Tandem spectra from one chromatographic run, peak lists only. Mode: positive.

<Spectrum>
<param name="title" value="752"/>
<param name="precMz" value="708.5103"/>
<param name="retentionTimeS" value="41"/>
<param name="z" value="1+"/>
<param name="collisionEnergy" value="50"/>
<mz_array>495.2657 327.0779 551.3279 383.1404 439.2032 607.3906 251.0468 147.1167 91.0545 233.0370</mz_array>
<intensity_array>999 712 602 455 409 176 134 46 33 32</intensity_array>
</Spectrum>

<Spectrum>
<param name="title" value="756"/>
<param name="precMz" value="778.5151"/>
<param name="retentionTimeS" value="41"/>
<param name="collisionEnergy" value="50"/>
<mz_array>116.0705 495.2668 327.0792 551.3309 439.2021 383.1427 150.8612</mz_array>
<intensity_array>999 117 101 55 52 41 33</intensity_array>
</Spectrum>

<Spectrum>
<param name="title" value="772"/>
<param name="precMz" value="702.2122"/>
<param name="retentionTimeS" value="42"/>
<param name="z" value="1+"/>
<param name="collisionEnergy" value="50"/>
<mz_array>355.0709 285.0082 225.0441 299.0619 149.0449 359.0283 268.9793 91.0573 281.0513 223.0635 89.0598 266.9996 114.0734 341.0186 207.0330 209.0125</mz_array>
<intensity_array>999 986 929 732 553 480 478 456 455 437 408 328 321 290 261 253</intensity_array>
</Spectrum>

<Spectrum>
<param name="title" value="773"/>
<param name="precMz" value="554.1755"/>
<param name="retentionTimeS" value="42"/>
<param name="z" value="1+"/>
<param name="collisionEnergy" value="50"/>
<mz_array>89.0597 73.0464 225.0444 71.0857 87.0442 91.0583 215.7709 314.8752</mz_array>
<intensity_array>999 764 583 532 517 448 423 390</intensity_array>
</Spectrum>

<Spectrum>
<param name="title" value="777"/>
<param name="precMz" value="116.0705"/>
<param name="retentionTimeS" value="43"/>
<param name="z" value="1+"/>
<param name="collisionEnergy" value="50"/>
<mz_array>70.0650 116.0705</mz_array>
<intensity_array>999 230</intensity_array>
</Spectrum>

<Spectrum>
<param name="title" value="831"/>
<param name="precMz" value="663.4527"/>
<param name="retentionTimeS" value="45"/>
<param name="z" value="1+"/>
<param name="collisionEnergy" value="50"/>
<mz_array>495.2655 327.0779 439.2032 383.1405 551.3282 251.0467 91.0541 147.1165 233.0360 153.0699</mz_array>
<intensity_array>999 697 445 361 222 130 53 50 45 32</intensity_array>
</Spectrum>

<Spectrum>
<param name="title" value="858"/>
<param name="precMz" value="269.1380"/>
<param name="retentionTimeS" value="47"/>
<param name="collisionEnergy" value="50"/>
<mz_array>110.0715 107.0856 135.0797 55.0542 79.0541 71.0852 55.0179 81.0696 126.1001 91.0538 67.0544 221.1003 54.8938 69.0698 86.0969 136.0617</mz_array>
<intensity_array>999 859 684 656 599 512 472 448 428 402 328 316 301 296 291 283</intensity_array>
</Spectrum>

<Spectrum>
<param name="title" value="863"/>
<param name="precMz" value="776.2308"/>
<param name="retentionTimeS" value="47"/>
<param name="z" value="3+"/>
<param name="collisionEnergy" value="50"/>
<mz_array>228.4240 355.0711 299.0599 285.0101 225.0431 281.0518 359.0298 266.9986 1691.4187 341.0168 924.8584 221.2139</mz_array>
<intensity_array>999 934 920 854 765 616 342 322 242 225 221 182</intensity_array>
</Spectrum>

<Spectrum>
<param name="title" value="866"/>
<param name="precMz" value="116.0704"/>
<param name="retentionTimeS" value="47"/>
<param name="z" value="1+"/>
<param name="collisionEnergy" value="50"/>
<mz_array>70.0650 116.0705</mz_array>
<intensity_array>999 212</intensity_array>
</Spectrum>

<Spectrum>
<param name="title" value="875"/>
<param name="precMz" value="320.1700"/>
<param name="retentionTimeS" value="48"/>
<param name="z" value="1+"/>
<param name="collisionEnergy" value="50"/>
<mz_array>228.4179 106.5031 197.0835 90.3093 85.8375 71.3544</mz_array>
<intensity_array>999 106 99 99 97 91</intensity_array>
</Spectrum>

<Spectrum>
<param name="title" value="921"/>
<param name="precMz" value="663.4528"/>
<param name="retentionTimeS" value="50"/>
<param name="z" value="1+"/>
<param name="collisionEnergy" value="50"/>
<mz_array>495.2658 327.0781 439.2030 383.1407 551.3278 70.0651 251.0471 91.0543 147.1172 153.0699</mz_array>
<intensity_array>999 575 438 289 219 105 97 48 39 33</intensity_array>
</Spectrum>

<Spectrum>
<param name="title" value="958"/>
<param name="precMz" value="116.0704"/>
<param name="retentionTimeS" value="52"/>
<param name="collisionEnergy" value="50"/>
<mz_array>70.0651 116.0706</mz_array>
<intensity_array>999 202</intensity_array>
</Spectrum>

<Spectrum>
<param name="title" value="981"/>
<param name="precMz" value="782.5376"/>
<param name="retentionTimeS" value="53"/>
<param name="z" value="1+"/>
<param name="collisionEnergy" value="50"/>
<mz_array>183.1491 86.0962 229.1542 211.1440 127.0859 231.1693</mz_array>
<intensity_array>999 834 500 408 163 119</intensity_array>
</Spectrum>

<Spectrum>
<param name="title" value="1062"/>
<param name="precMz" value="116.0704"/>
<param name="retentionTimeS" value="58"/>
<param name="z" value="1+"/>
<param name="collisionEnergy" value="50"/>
<mz_array>70.0650 116.0705</mz_array>
<intensity_array>999 209</intensity_array>
</Spectrum>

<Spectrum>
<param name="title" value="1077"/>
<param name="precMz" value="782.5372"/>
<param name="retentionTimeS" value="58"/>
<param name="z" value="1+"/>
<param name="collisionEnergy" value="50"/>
<mz_array>183.1491 86.0965 229.1535 211.1441 441.3020 342.2377 542.6825</mz_array>
<intensity_array>999 678 503 440 122 93 68</intensity_array>
</Spectrum>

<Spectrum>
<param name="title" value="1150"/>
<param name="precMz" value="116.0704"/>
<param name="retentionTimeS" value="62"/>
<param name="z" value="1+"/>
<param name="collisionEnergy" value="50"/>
<mz_array>70.0650 116.0705</mz_array>
<intensity_array>999 203</intensity_array>
</Spectrum>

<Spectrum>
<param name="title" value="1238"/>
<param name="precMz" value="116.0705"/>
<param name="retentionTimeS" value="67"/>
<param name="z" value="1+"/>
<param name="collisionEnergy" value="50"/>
<mz_array>70.0650 116.0705</mz_array>
<intensity_array>999 204</intensity_array>
</Spectrum>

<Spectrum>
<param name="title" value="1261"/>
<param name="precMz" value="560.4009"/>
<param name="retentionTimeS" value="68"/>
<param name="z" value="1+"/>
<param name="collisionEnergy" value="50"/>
<mz_array>72.0808 70.0650 86.0965 101.8853 171.1492 82.9694</mz_array>
<intensity_array>999 402 319 319 295 277</intensity_array>
</Spectrum>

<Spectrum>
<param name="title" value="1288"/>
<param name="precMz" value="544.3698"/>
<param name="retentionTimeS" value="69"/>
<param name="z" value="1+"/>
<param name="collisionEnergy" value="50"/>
<mz_array>70.0651 86.0963 150.9095 72.0806</mz_array>
<intensity_array>999 366 224 217</intensity_array>
</Spectrum>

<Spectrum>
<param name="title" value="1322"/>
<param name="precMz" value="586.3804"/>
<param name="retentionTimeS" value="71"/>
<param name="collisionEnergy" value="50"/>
<mz_array>86.0964 228.4019 228.4344 70.0652 64.2822 65.4966</mz_array>
<intensity_array>999 587 437 171 105 93</intensity_array>
</Spectrum>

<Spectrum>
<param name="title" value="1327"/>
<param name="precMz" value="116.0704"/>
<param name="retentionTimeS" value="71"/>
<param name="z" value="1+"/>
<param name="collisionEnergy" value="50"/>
<mz_array>70.0650 116.0705</mz_array>
<intensity_array>999 212</intensity_array>
</Spectrum>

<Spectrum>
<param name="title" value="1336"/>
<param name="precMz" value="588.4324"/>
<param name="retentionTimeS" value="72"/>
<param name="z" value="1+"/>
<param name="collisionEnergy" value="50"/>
<mz_array>86.0964 70.0652 65.9770 115.8875</mz_array>
<intensity_array>999 436 327 320</intensity_array>
</Spectrum>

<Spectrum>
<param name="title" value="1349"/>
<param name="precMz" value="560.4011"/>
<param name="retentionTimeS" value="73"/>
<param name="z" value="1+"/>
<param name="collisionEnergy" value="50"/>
<mz_array>72.0808 193.8242 202.8755 384.8341</mz_array>
<intensity_array>999 606 502 481</intensity_array>
</Spectrum>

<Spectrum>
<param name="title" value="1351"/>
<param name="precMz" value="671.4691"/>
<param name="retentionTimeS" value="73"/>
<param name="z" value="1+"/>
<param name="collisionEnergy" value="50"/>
<mz_array>169.1332 86.0964 183.1491 211.1445 197.1270 230.0058</mz_array>
<intensity_array>999 910 535 464 373 338</intensity_array>
</Spectrum>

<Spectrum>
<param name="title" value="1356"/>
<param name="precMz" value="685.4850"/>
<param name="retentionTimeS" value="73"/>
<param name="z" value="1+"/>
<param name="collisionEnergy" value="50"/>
<mz_array>183.1491 86.0965 211.1455 494.9321 401.3496</mz_array>
<intensity_array>999 976 477 434 375</intensity_array>
</Spectrum>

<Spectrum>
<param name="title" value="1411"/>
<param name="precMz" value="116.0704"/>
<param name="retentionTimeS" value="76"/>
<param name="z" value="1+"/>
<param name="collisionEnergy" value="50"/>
<mz_array>70.0650 116.0705</mz_array>
<intensity_array>999 225</intensity_array>
</Spectrum>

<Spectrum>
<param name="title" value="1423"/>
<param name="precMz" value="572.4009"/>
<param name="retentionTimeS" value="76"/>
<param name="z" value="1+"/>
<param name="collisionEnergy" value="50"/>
<mz_array>228.4085 70.0651 228.4392 86.0965 333.5822 165.2767 216.3412 555.9038 108.2036 79.1609 217.4476</mz_array>
<intensity_array>999 745 356 337 194 188 182 176 175 163 160</intensity_array>
</Spectrum>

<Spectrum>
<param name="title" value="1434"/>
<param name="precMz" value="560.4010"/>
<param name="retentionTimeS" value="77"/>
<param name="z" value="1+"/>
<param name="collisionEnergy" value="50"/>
<mz_array>228.4044 228.4369 95.2447 276.4753 94.7986 68.6344 188.9683</mz_array>
<intensity_array>999 511 191 165 153 152 140</intensity_array>
</Spectrum>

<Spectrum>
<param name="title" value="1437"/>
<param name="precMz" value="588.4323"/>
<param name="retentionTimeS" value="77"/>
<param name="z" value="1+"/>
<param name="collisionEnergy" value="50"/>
<mz_array>228.4015 228.4338 86.0965 459.7114 172.6350 509.7644 181.7157 124.5693 127.3911 184.4126</mz_array>
<intensity_array>999 859 601 278 274 255 248 244 220 207</intensity_array>
</Spectrum>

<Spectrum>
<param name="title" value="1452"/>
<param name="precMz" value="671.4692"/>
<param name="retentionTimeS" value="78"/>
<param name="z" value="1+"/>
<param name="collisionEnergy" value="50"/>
<mz_array>169.1332 86.0965 224.9579 502.1413 340.9547</mz_array>
<intensity_array>999 795 680 537 513</intensity_array>
</Spectrum>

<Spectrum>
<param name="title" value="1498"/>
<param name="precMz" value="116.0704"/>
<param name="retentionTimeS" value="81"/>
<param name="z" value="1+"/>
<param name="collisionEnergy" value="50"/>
<mz_array>70.0650 116.0705</mz_array>
<intensity_array>999 232</intensity_array>
</Spectrum>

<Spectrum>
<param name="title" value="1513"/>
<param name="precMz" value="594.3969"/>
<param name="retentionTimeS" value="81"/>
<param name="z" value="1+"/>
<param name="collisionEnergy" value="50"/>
<mz_array>228.4177 300.1124 228.3913 124.6459 94.2398 109.8191 71.7396</mz_array>
<intensity_array>999 73 68 66 64 63 60</intensity_array>
</Spectrum>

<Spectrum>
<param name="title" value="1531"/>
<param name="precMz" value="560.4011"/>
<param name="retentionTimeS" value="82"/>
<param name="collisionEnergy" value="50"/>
<mz_array>228.4100 228.4617 228.2521 220.5001 70.9719 383.5345 72.0804 135.6170</mz_array>
<intensity_array>999 274 214 189 167 162 156 151</intensity_array>
</Spectrum>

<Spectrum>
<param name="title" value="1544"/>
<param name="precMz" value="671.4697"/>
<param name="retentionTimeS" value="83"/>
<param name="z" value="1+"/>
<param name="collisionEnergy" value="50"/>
<mz_array>86.0965 608.0330 106.9431 260.7812 76.1069</mz_array>
<intensity_array>999 716 681 663 528</intensity_array>
</Spectrum>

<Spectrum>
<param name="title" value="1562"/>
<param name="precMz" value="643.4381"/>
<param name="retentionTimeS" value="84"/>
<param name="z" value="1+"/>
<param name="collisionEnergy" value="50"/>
<mz_array>228.4271 70.0651 544.3816 149.2383 244.3877 73.9411 111.4247</mz_array>
<intensity_array>999 466 171 165 162 156 133</intensity_array>
</Spectrum>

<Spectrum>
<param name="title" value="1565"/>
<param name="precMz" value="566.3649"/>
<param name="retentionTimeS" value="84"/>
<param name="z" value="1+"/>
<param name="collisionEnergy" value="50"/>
<mz_array>228.4170 84.9008 71.4471 340.9625 73.3090 63.8052</mz_array>
<intensity_array>999 127 125 119 117 109</intensity_array>
</Spectrum>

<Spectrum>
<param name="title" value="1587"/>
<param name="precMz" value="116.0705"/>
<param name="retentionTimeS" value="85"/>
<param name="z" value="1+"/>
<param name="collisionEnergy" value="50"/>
<mz_array>70.0650 116.0706</mz_array>
<intensity_array>999 229</intensity_array>
</Spectrum>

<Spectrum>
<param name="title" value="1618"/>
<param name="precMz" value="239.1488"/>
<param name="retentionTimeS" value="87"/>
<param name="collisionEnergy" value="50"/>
<mz_array>89.0597 98.0602 70.0651 98.0965 186.2076</mz_array>
<intensity_array>999 849 657 319 271</intensity_array>
</Spectrum>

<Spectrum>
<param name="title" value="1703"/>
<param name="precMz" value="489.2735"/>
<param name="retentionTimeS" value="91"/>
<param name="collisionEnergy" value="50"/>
<mz_array>70.0651 86.0967 376.2198 120.0806 276.0050 222.2316</mz_array>
<intensity_array>999 940 605 384 340 330</intensity_array>
</Spectrum>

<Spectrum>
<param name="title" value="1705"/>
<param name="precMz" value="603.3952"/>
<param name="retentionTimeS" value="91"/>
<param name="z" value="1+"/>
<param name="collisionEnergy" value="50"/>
<mz_array>228.4179 86.0964 129.0540 108.8554 279.4098 71.2282 104.7865</mz_array>
<intensity_array>999 473 220 137 126 125 117</intensity_array>
</Spectrum>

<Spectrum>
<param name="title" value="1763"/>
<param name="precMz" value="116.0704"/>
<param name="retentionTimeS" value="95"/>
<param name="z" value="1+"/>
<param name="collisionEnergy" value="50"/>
<mz_array>70.0650 116.0704</mz_array>
<intensity_array>999 227</intensity_array>
</Spectrum>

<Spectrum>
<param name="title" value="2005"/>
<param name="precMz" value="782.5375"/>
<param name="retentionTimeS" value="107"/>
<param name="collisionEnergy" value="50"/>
<mz_array>183.1491 86.0961 211.1444 231.1713 229.1558 324.2289 441.3092 765.6474 316.0899 272.1885 407.3668 98.0067</mz_array>
<intensity_array>999 713 678 185 148 108 107 86 83 79 79 73</intensity_array>
</Spectrum>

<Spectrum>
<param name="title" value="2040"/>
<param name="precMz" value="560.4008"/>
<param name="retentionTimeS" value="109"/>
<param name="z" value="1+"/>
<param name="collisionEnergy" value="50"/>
<mz_array>70.0650 72.0808 86.0962 163.8206 185.1654 454.9632 91.0042 252.0539</mz_array>
<intensity_array>999 868 410 369 330 298 271 258</intensity_array>
</Spectrum>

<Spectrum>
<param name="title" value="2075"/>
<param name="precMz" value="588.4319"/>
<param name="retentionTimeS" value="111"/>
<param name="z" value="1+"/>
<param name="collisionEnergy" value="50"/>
<mz_array>86.0963 70.0650 72.0807 202.8702</mz_array>
<intensity_array>999 886 165 161</intensity_array>
</Spectrum>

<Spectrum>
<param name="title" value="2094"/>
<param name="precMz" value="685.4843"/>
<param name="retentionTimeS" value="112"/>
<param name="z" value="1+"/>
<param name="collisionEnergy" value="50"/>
<mz_array>86.0963 183.1496 211.1448 342.2386 95.9949 228.2579 81.9484</mz_array>
<intensity_array>999 712 311 193 180 144 140</intensity_array>
</Spectrum>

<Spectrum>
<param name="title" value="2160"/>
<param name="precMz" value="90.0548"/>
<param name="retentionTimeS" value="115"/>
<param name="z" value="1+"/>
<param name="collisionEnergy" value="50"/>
<mz_array>44.0494 90.0549</mz_array>
<intensity_array>999 63</intensity_array>
</Spectrum>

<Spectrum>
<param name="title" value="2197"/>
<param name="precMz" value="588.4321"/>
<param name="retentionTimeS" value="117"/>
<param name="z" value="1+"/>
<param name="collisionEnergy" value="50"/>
<mz_array>86.0966 70.0652 348.7541 311.9381</mz_array>
<intensity_array>999 662 289 274</intensity_array>
</Spectrum>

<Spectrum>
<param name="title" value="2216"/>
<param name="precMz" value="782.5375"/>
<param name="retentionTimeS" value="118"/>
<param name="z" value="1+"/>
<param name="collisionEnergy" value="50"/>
<mz_array>229.1542 183.1489 86.0963 211.1436 342.2375 245.1859 185.1650 601.5820 445.3186</mz_array>
<intensity_array>999 765 633 218 95 85 56 47 46</intensity_array>
</Spectrum>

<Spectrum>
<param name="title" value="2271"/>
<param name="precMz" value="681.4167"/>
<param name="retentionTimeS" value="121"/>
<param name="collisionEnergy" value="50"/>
<mz_array>183.1491 86.0964 211.1432 366.2375 338.2035 245.1871 192.0828 237.9870</mz_array>
<intensity_array>999 733 561 410 244 150 120 113</intensity_array>
</Spectrum>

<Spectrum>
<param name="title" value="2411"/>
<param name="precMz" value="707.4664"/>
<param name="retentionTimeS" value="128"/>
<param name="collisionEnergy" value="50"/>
<mz_array>364.2210 366.2358 251.1365 154.0840 86.0966 120.0813 267.1683 253.1526 138.0524 164.0682 79.0873</mz_array>
<intensity_array>999 602 365 160 142 89 87 75 70 36 34</intensity_array>
</Spectrum>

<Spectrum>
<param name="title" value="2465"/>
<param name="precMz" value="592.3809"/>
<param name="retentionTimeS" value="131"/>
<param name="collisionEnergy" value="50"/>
<mz_array>228.4323 228.3999 86.0965 83.7754 178.3104</mz_array>
<intensity_array>999 725 282 228 199</intensity_array>
</Spectrum>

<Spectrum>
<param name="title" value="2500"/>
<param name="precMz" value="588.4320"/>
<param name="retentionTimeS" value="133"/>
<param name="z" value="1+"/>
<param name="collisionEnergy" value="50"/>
<mz_array>228.4324 70.0651 86.0964 228.4016 433.3094 213.6349 140.3098 67.1861</mz_array>
<intensity_array>999 876 713 610 343 308 289 271</intensity_array>
</Spectrum>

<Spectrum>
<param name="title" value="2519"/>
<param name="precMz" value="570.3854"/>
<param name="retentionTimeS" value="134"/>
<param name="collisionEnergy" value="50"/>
<mz_array>86.0963 70.0651 72.0807 170.8209</mz_array>
<intensity_array>999 911 268 213</intensity_array>
</Spectrum>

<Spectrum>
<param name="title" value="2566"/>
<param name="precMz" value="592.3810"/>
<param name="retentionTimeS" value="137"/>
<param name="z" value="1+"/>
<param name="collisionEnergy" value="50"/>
<mz_array>70.0653 270.9001 95.0727 69.9573</mz_array>
<intensity_array>999 781 665 628</intensity_array>
</Spectrum>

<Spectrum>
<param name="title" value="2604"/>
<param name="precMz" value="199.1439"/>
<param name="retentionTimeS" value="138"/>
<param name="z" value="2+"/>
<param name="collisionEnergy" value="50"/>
<mz_array>72.0807 86.0963 153.1384 199.1438 70.0649 228.4021 228.4350 55.0541 69.0698 97.0760 85.0761 153.1027 125.0709 111.0916</mz_array>
<intensity_array>999 884 206 191 157 107 79 78 59 59 55 52 48 32</intensity_array>
</Spectrum>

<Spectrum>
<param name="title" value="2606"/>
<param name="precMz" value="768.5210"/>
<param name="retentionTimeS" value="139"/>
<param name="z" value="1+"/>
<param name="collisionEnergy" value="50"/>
<mz_array>183.1493 215.1390 86.0959 211.1453 342.2369 229.1579</mz_array>
<intensity_array>999 801 581 411 205 118</intensity_array>
</Spectrum>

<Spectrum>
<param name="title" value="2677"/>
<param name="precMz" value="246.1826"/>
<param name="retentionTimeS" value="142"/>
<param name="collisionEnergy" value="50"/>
<mz_array>86.0963 87.0996 69.0696</mz_array>
<intensity_array>999 660 32</intensity_array>
</Spectrum>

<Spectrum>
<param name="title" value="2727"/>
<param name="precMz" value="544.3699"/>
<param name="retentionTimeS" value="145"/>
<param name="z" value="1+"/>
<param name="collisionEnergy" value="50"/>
<mz_array>70.0650 86.0963 229.1550 72.0806</mz_array>
<intensity_array>999 815 260 200</intensity_array>
</Spectrum>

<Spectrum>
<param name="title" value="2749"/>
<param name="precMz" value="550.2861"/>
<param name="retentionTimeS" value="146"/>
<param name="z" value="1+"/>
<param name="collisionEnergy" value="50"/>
<mz_array>228.4097 86.0963 228.4406 193.3770 108.1676 114.1655 87.2491</mz_array>
<intensity_array>999 754 124 70 68 68 68</intensity_array>
</Spectrum>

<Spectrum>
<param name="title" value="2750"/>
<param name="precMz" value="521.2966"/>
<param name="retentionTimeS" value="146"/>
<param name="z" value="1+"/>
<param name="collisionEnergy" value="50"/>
<mz_array>228.4178 228.3670 70.0651 86.0970 152.7343 72.0807 228.4680</mz_array>
<intensity_array>999 233 193 177 159 146 138</intensity_array>
</Spectrum>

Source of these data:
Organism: Escherichia coli
Instrument: Thermo Orbitrap Exploris 240
Run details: material: culture supernatant; strain: clinical isolate; time: 0 h; treatment: untreated growth control
Dataset: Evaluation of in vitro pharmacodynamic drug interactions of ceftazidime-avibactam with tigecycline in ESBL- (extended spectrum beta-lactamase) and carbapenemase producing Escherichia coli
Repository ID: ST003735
